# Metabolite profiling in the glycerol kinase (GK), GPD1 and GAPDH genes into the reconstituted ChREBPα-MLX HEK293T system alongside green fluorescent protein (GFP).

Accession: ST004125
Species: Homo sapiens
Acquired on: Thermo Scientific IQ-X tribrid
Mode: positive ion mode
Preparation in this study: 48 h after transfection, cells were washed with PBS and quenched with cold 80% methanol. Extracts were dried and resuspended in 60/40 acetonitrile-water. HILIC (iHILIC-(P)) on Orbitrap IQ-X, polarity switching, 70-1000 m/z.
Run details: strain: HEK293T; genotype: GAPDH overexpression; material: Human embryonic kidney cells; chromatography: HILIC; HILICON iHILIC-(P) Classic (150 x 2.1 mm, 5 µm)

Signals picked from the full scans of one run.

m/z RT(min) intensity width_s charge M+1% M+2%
148.004 6.92 1.8e5 12 - - -
265.086 6.92 1.2e5 7 - - -
285.120 6.92 1.0e5 7 - - -
398.034 6.92 8.3e4 10 - - -
414.008 6.92 7.7e4 10 - - -
195.080 6.92 7.1e4 6 - - -
773.078 6.92 5.4e4 7 - - -
333.087 6.92 4.3e4 9 - - -
133.032 6.92 4.2e4 33 - - -
541.019 6.92 3.5e4 9 - - -
751.096 6.95 6.3e5 6 1 25 29
876.111 6.95 5.6e5 6 1 24 39
127.021 6.95 3.7e5 7 - - -
380.113 6.95 2.6e5 13 1 17 -
207.640 6.95 1.2e5 10 - - -
539.023 6.95 1.1e5 12 - - -
518.093 6.95 7.0e4 6 - - -
371.157 6.95 5.2e4 10 - - -
198.043 6.95 4.4e4 15 - - -
125.650 6.95 3.6e4 6 - - -
110.007 6.95 3.6e4 6 - - -
870.154 6.97 6.4e5 7 1 26 28
995.168 6.97 4.2e5 7 1 34 39
370.096 6.97 2.0e5 6 - - -
127.019 6.97 1.2e5 9 - - -
523.049 6.97 6.2e4 12 - - -
119.720 7.00 6.1e4 10 - - -
120.413 7.00 5.9e4 9 - - -
180.077 7.00 5.1e4 7 - - -
789.052 7.00 4.2e4 10 - - -
326.102 7.00 3.5e4 6 - - -
197.104 7.02 2.8e5 9 - - -
214.091 7.02 2.3e5 30 1 11 -
308.115 7.02 1.4e5 10 - - -
320.146 7.02 9.5e4 7 - - -
269.081 7.02 9.2e4 7 - - -
98.060 7.02 9.1e4 10 - - -
75.057 7.02 7.5e4 7 - - -
249.108 7.02 7.1e4 7 - - -
428.262 7.02 5.2e4 11 - - -
97.076 7.02 4.3e4 32 - - -
233.113 7.05 6.1e5 9 1 11 -
146.081 7.05 6.0e5 14 1 6 -
130.086 7.05 4.9e5 7 1 5 -
196.064 7.05 4.2e5 7 - - -
241.130 7.05 2.9e5 7 - - -
782.395 7.05 2.3e5 6 - - -
596.217 7.05 2.2e5 7 1 26 -
782.595 7.05 1.7e5 6 - - -
782.194 7.05 1.3e5 9 - - -
405.145 7.05 1.3e5 10 1 19 -
414.272 7.05 1.1e5 9 - - -
176.128 7.05 9.8e4 9 - - -
782.796 7.05 9.4e4 10 - - -
103.052 7.05 9.1e4 9 - - -
399.188 7.05 9.1e4 24 - - -
246.182 7.05 7.7e4 9 - - -
175.072 7.05 7.0e4 10 - - -
366.134 7.05 7.0e4 6 - - -
384.151 7.05 6.3e4 15 - - -
236.059 7.05 6.0e4 9 - - -
407.134 7.05 5.0e4 6 - - -
265.031 7.07 6.6e5 9 1 7 9
148.097 7.07 5.5e5 8 - - -
193.064 7.07 3.9e5 8 - - -
194.085 7.07 3.2e5 41 - - -
368.157 7.07 2.8e5 12 1 16 -
171.077 7.07 2.8e5 9 - - -
190.082 7.07 1.2e5 8 - - -
458.225 7.07 1.1e5 9 - - -
382.173 7.07 9.9e4 11 - - -
189.100 7.07 8.5e4 7 - - -
406.133 7.07 8.4e4 8 - - -
179.038 7.07 7.0e4 6 - - -
289.052 7.07 5.8e4 9 - - -
432.246 7.07 5.8e4 10 - - -
143.082 7.07 5.3e4 12 - - -
290.172 7.07 5.0e4 8 - - -
279.048 7.07 4.0e4 6 - - -
293.664 7.07 3.6e4 8 - - -
129.066 7.10 5.2e5 8 - - -
258.110 7.10 3.8e5 8 - - -
276.119 7.10 3.3e5 8 1 12 -
249.037 7.10 2.4e5 6 - - -
233.063 7.10 1.7e5 6 - - -
422.107 7.10 1.7e5 8 - - -
290.064 7.10 1.6e5 6 - - -
400.256 7.10 1.6e5 9 - - -
198.088 7.10 1.1e5 9 - - -
228.113 7.10 9.7e4 11 - - -
302.135 7.10 8.6e4 11 - - -
346.162 7.10 8.5e4 11 - - -
172.117 7.10 8.2e4 17 - - -
359.230 7.10 7.6e4 8 - - -
300.119 7.10 7.1e4 9 - - -
228.039 7.10 6.8e4 6 - - -
274.091 7.10 6.3e4 6 - - -
247.129 7.10 6.0e4 6 - - -
356.157 7.10 5.1e4 9 - - -
173.056 7.10 5.0e4 6 - - -
225.087 7.10 4.8e4 8 - - -
344.147 7.10 4.7e4 6 - - -
259.129 7.10 4.0e4 6 - - -
219.027 7.12 4.9e5 9 1 9 -
206.048 7.12 3.6e5 8 - - -
234.077 7.12 2.7e5 9 - - -
203.053 7.12 2.7e5 9 - - -
266.056 7.12 2.5e5 9 - - -
173.092 7.12 2.3e5 15 1 10 -
230.122 7.12 1.5e5 14 - - -
100.112 7.12 1.5e5 15 - - -
346.048 7.12 1.3e5 11 - - -
157.097 7.12 1.2e5 8 - - -
174.088 7.12 1.1e5 9 - - -
209.069 7.12 1.1e5 9 - - -
252.049 7.12 9.7e4 9 - - -
306.077 7.12 8.8e4 9 - - -
310.107 7.12 7.2e4 13 - - -
341.219 7.12 7.0e4 15 - - -
226.181 7.12 5.9e4 14 - - -
330.074 7.12 5.8e4 9 - - -
101.060 7.12 5.6e4 8 - - -
97.029 7.12 5.5e4 12 - - -
277.096 7.12 4.9e4 9 - - -
122.081 7.12 4.9e4 11 - - -
236.113 7.12 4.4e4 6 - - -
370.137 7.12 4.2e4 6 - - -
260.186 7.12 3.9e4 15 - - -
244.166 7.12 3.8e4 8 - - -
169.097 7.12 3.7e4 14 - - -
226.144 7.12 3.3e4 11 - - -
290.081 7.15 6.0e5 8 1 13 -
177.069 7.15 3.6e5 8 - - -
389.215 7.15 3.0e5 9 1 15 -
218.114 7.15 2.3e5 15 1 8 -
273.109 7.15 2.3e5 9 - - -
148.043 7.15 1.9e5 8 - - -
288.167 7.15 1.5e5 8 - - -
309.095 7.15 1.5e5 15 - - -
245.114 7.15 1.4e5 15 - - -
199.624 7.15 1.4e5 11 - - -
304.151 7.15 1.3e5 9 - - -
351.069 7.15 1.3e5 8 - - -
239.070 7.15 1.2e5 9 - - -
407.077 7.15 1.1e5 11 - - -
270.169 7.15 9.8e4 9 - - -
539.331 7.15 9.2e4 9 1 28 -
203.103 7.15 8.5e4 8 - - -
273.054 7.15 7.9e4 8 - - -
261.156 7.15 7.9e4 8 - - -
328.037 7.15 7.6e4 6 - - -
163.054 7.15 7.4e4 15 - - -
260.124 7.15 7.1e4 9 - - -
374.240 7.15 6.5e4 8 - - -
369.225 7.15 5.8e4 14 - - -
310.087 7.15 5.7e4 15 - - -
276.156 7.15 5.4e4 6 - - -
316.151 7.15 4.3e4 8 - - -
307.114 7.15 4.0e4 8 - - -
116.075 7.15 4.0e4 8 - - -
123.079 7.15 3.8e4 9 - - -
188.128 7.15 3.4e4 9 - - -
321.123 7.17 6.3e5 15 1 12 4
191.103 7.17 4.3e5 8 - - -
180.087 7.17 3.5e5 14 - - -
162.076 7.17 3.2e5 38 - - -
313.115 7.17 2.8e5 8 - - -
310.036 7.17 1.6e5 8 - - -
144.066 7.17 1.2e5 21 - - -
168.066 7.17 1.0e5 14 - - -
294.062 7.17 9.5e4 6 - - -
77.282 7.17 8.2e4 9 - - -
228.110 7.17 8.0e4 11 - - -
497.179 7.17 7.3e4 8 - - -
385.173 7.17 7.2e4 14 - - -
266.124 7.17 7.1e4 8 - - -
513.127 7.17 6.7e4 6 - - -
77.283 7.17 6.5e4 9 - - -
295.042 7.17 6.1e4 6 - - -
386.147 7.17 5.7e4 9 - - -
254.070 7.17 5.6e4 6 - - -
398.241 7.17 5.0e4 12 - - -
195.123 7.17 5.0e4 14 - - -
265.086 7.17 4.4e4 6 - - -
126.055 7.17 4.2e4 15 - - -
230.079 7.17 4.0e4 6 - - -
280.097 7.17 4.0e4 12 - - -
228.627 7.17 4.0e4 8 - - -
179.049 7.17 3.8e4 18 - - -
375.152 7.17 3.8e4 6 - - -
219.098 7.20 5.5e5 6 - - -
130.050 7.20 4.0e5 9 - - -
276.049 7.20 3.0e5 6 - - -
203.139 7.20 2.5e5 8 - - -
192.040 7.20 2.2e5 8 - - -
810.133 7.20 2.0e5 8 1 22 -
260.074 7.20 1.7e5 6 - - -
433.205 7.20 1.1e5 8 - - -
204.087 7.20 8.8e4 17 - - -
327.131 7.20 8.7e4 8 - - -
322.107 7.20 7.6e4 11 - - -
478.181 7.20 7.3e4 6 - - -
373.173 7.20 6.0e4 9 - - -
222.098 7.20 5.3e4 21 - - -
413.104 7.20 5.0e4 6 - - -
186.076 7.20 3.6e4 15 - - -
170.067 7.22 2.1e5 6 - - -
133.063 7.22 1.1e5 9 - - -
381.146 7.22 9.9e4 6 - - -
398.170 7.22 7.5e4 8 - - -
120.081 7.22 7.4e4 19 - - -
347.157 7.22 5.4e4 6 - - -
248.035 7.25 6.3e5 8 - - -
114.055 7.25 2.1e5 13 - - -
171.055 7.25 9.7e4 6 - - -
95.061 7.27 2.1e5 10 - - -
260.161 7.27 1.7e5 7 - - -
158.154 7.27 1.6e5 27 - - -
112.087 7.27 1.1e5 16 - - -
83.060 7.30 6.4e5 6 - - -
220.082 7.30 5.9e5 9 - - -
326.031 7.30 5.7e5 6 - - -
205.119 7.30 4.7e5 6 - - -
230.096 7.30 4.4e5 4 - - -
310.057 7.30 4.0e5 6 - - -
305.047 7.30 3.6e5 6 - - -
74.097 7.30 3.4e5 6 - - -
168.033 7.30 3.3e5 6 - - -
208.170 7.30 2.8e5 4 - - -
371.316 7.30 2.7e5 9 - - -
108.056 7.30 2.5e5 6 - - -
289.238 7.30 2.5e5 9 - - -
91.052 7.30 2.4e5 10 - - -
171.138 7.30 2.1e5 25 - - -
96.056 7.30 2.0e5 4 - - -
279.094 7.30 1.6e5 15 - - -
343.165 7.32 4.4e5 10 - - -
116.073 7.32 1.3e5 16 - - -
90.058 7.37 4.3e5 13 - - -
132.478 7.37 2.1e5 10 - - -
154.059 7.40 3.9e5 6 - - -
264.143 7.40 3.0e5 10 - - -
797.202 7.40 2.5e5 6 - - -
87.079 7.40 2.2e5 10 - - -
131.678 7.40 2.2e5 10 - - -
260.172 7.40 9.2e4 9 - - -
115.050 7.42 4.1e5 10 - - -
154.017 7.42 1.5e5 7 - - -
378.117 7.44 1.9e5 7 - - -
72.056 7.44 1.3e5 12 - - -
219.134 7.47 5.0e5 9 - - -
262.103 7.47 4.2e5 6 - - -
523.199 7.47 3.1e5 6 - - -
132.094 7.47 2.5e5 12 - - -
436.151 7.52 3.7e5 6 - - -
565.195 7.52 1.3e5 6 - - -
124.087 7.52 1.1e5 6 - - -
130.063 7.54 4.4e5 6 - - -
361.088 7.54 3.7e5 12 - - -
162.022 7.54 3.4e5 6 - - -
90.091 7.54 2.4e5 9 - - -
77.023 7.57 6.4e5 7 - - -
233.059 7.57 5.7e5 7 - - -
401.215 7.57 2.6e5 4 - - -
190.071 7.57 2.4e5 6 - - -
181.045 7.57 1.8e5 4 - - -
128.071 7.61 5.5e5 12 - - -
131.034 7.61 4.8e5 7 - - -
147.548 7.61 4.6e5 12 - - -
159.077 7.64 6.0e5 10 - - -
199.181 7.64 4.7e5 15 - - -
146.607 7.64 4.6e5 12 - - -
74.060 7.66 6.4e5 15 - - -
70.065 7.66 3.9e5 15 - - -
971.202 7.69 5.1e5 6 - - -
73.790 7.71 6.5e5 6 - - -
133.074 7.71 5.4e5 6 - - -
126.022 7.71 5.4e5 6 - - -
686.099 7.71 5.3e5 6 1 30 -
542.069 7.71 4.2e5 6 - - -
81.045 7.71 2.4e5 6 - - -
428.038 7.71 2.0e5 5 - - -
171.113 7.73 6.2e5 28 - - -
182.081 7.73 3.9e5 6 - - -
136.062 7.73 3.1e5 16 - - -
85.076 7.73 2.5e5 6 - - -
132.083 7.73 2.5e5 6 - - -
130.086 7.73 2.2e5 6 - - -
279.094 7.73 1.9e5 6 - - -
204.123 7.73 1.6e5 6 - - -
115.123 7.73 1.3e5 13 - - -
117.066 7.78 5.3e5 5 1 14 -
473.121 7.81 2.5e5 7 - - -
190.119 7.81 2.2e5 9 - - -
405.210 7.81 2.1e5 9 - - -
246.145 7.81 7.8e4 7 - - -
345.214 7.81 6.7e4 10 - - -
220.020 7.81 5.3e4 6 - - -
391.183 7.81 4.6e4 6 - - -
72.044 7.83 4.6e5 9 - - -
116.034 7.83 4.2e5 7 - - -
88.039 7.83 4.1e5 6 - - -
176.056 7.83 1.9e5 9 - - -
220.082 7.83 1.7e5 10 - - -
242.078 7.83 1.5e5 9 - - -
450.184 7.83 8.1e4 4 - - -
91.052 7.83 7.7e4 9 - - -
238.092 7.83 6.9e4 10 - - -
185.033 7.83 6.8e4 9 - - -
115.050 7.83 6.8e4 10 - - -
158.045 7.83 5.7e4 9 - - -
74.024 7.83 5.2e4 6 - - -
200.184 7.83 4.1e4 13 - - -
179.064 7.83 3.6e4 10 - - -
346.048 7.86 6.1e5 7 1 9 8
98.071 7.86 4.6e5 7 - - -
951.046 7.86 3.1e5 6 - - -
80.050 7.86 1.4e5 7 - - -
132.084 7.86 1.2e5 10 - - -
950.489 7.86 1.2e5 6 3 274 -
341.219 7.86 7.8e4 9 - - -
187.127 7.86 7.7e4 12 - - -
306.265 7.86 6.3e4 7 - - -
97.040 7.86 5.3e4 12 - - -
214.012 7.86 5.2e4 6 - - -
288.120 7.86 4.3e4 7 - - -
147.113 7.86 3.7e4 10 - - -
138.066 7.86 3.6e4 12 - - -
111.092 7.86 3.6e4 15 - - -
275.053 7.88 6.9e5 6 - - -
361.102 7.88 5.0e5 6 - - -
194.085 7.88 3.8e5 9 1 9 -
950.712 7.88 3.8e5 6 - - -
377.204 7.88 3.0e5 6 - - -
204.087 7.88 3.0e5 6 - - -
105.068 7.88 3.0e5 7 - - -
315.159 7.88 2.7e5 6 - - -
146.081 7.88 2.6e5 16 - - -
99.055 7.88 2.5e5 13 - - -
387.154 7.88 2.4e5 6 - - -
355.235 7.88 2.4e5 6 - - -
292.103 7.88 2.3e5 6 - - -
329.194 7.88 2.3e5 6 - - -
349.118 7.88 2.1e5 6 - - -
249.109 7.88 2.1e5 7 - - -
218.114 7.88 2.1e5 7 - - -
98.060 7.88 1.8e5 7 - - -
230.187 7.88 1.7e5 9 - - -
359.193 7.88 1.6e5 7 - - -
298.097 7.88 1.5e5 9 - - -
950.602 7.88 1.4e5 11 3 153 -
250.051 7.88 1.4e5 9 - - -
286.152 7.88 1.4e5 6 - - -
190.108 7.88 1.3e5 6 - - -
951.379 7.88 1.3e5 7 - - -
401.215 7.88 1.3e5 6 - - -
456.202 7.88 1.2e5 6 - - -
246.080 7.88 1.2e5 9 - - -
194.118 7.88 1.2e5 17 - - -
176.103 7.88 1.2e5 6 - - -
168.066 7.88 1.1e5 9 - - -
150.059 7.88 1.0e5 10 - - -
126.055 7.88 9.7e4 7 - - -
177.124 7.88 9.6e4 10 - - -
188.176 7.88 8.7e4 13 - - -
172.117 7.88 8.6e4 10 - - -
198.209 7.88 8.6e4 9 - - -
229.097 7.88 8.5e4 10 - - -
306.077 7.88 7.5e4 7 - - -
369.225 7.88 7.0e4 6 - - -
70.037 7.88 6.4e4 7 - - -
127.050 7.88 6.3e4 7 - - -
96.045 7.88 5.8e4 14 - - -
82.065 7.88 5.7e4 7 - - -
460.241 7.88 5.5e4 6 - - -
84.081 7.88 5.1e4 9 - - -
104.351 7.88 5.0e4 7 - - -
112.087 7.88 4.9e4 17 - - -
145.134 7.88 4.9e4 10 - - -
290.241 7.88 4.8e4 10 - - -
157.097 7.88 4.6e4 9 - - -
102.066 7.88 4.2e4 12 - - -
343.165 7.88 4.2e4 7 - - -
115.063 7.88 4.1e4 10 - - -
131.082 7.91 2.9e5 8 - - -
345.128 7.91 9.8e4 6 - - -
164.056 7.91 9.8e4 8 - - -
301.188 7.91 9.1e4 6 - - -
365.205 7.91 7.1e4 9 - - -
250.082 7.91 4.3e4 10 - - -
304.162 7.93 3.2e5 8 - - -
152.049 7.93 3.0e5 6 - - -
246.182 7.93 2.0e5 9 - - -
219.098 7.93 1.4e5 17 - - -
234.020 7.93 7.8e4 6 - - -
271.104 7.93 5.0e4 12 - - -
768.123 7.96 6.8e5 9 1 28 -
192.033 7.96 4.7e5 8 - - -
101.060 7.96 3.3e5 6 - - -
100.076 7.96 1.6e5 9 - - -
